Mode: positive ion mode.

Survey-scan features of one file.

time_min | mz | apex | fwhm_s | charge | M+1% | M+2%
5.61 | 715.163 | 3.0e0 | 3 | - | - | -
5.63 | 141.963 | 3.6e1 | 9 | 1 | 9 | -
5.63 | 194.121 | 3.0e0 | 3 | - | - | -
5.63 | 1033.391 | 2.0e0 | 3 | - | - | -
5.64 | 159.967 | 1.3e1 | 11 | - | - | -
5.65 | 115.964 | 1.2e1 | 5 | - | - | -
5.65 | 461.068 | 3.0e0 | 3 | - | - | -
5.66 | 110.019 | 1.8e1 | 7 | - | - | -
5.66 | 149.957 | 5.1e0 | 7 | - | - | -
5.66 | 124.948 | 2.0e0 | 3 | - | - | -
5.67 | 182.978 | 1.1e1 | 5 | - | - | -
5.67 | 102.027 | 8.1e0 | 4 | - | - | -
5.67 | 405.125 | 6.1e0 | 6 | - | - | -
5.69 | 741.199 | 1.2e1 | 4 | - | - | -
5.69 | 130.010 | 5.1e0 | 5 | - | - | -
5.69 | 777.211 | 3.0e0 | 4 | - | - | -
5.70 | 115.968 | 1.2e1 | 4 | - | - | -
5.70 | 285.166 | 1.1e1 | 5 | - | - | -
5.70 | 671.225 | 8.1e0 | 3 | - | - | -
5.71 | 493.131 | 2.4e1 | 7 | - | - | -
5.71 | 177.060 | 3.0e0 | 2 | - | - | -
5.71 | 770.192 | 2.6e0 | 4 | - | - | -
5.72 | 493.141 | 2.1e1 | 6 | 1 | 43 | -
5.72 | 771.221 | 2.3e1 | 4 | - | - | -
5.73 | 916.481 | 3.0e0 | 5 | - | - | -
5.74 | 176.979 | 3.0e0 | 5 | - | - | -
5.75 | 331.087 | 3.6e1 | 4 | - | - | -
5.76 | 102.095 | 4.1e0 | 6 | - | - | -
5.76 | 831.242 | 4.1e0 | 2 | - | - | -
5.77 | 213.153 | 2.8e1 | 4 | - | - | -
5.77 | 156.967 | 1.1e1 | 8 | - | - | -
5.77 | 143.961 | 9.1e0 | 5 | - | - | -
5.77 | 171.157 | 3.0e0 | 4 | - | - | -
5.80 | 145.932 | 1.3e1 | 11 | - | - | -
5.80 | 117.932 | 4.1e0 | 3 | - | - | -
5.81 | 754.259 | 2.0e1 | 3 | - | - | -
5.81 | 110.022 | 2.0e1 | 7 | - | - | -
5.81 | 629.140 | 5.1e0 | 3 | - | - | -
5.82 | 100.514 | 9.7e0 | 5 | - | - | -
5.82 | 407.179 | 6.1e0 | 3 | - | - | -
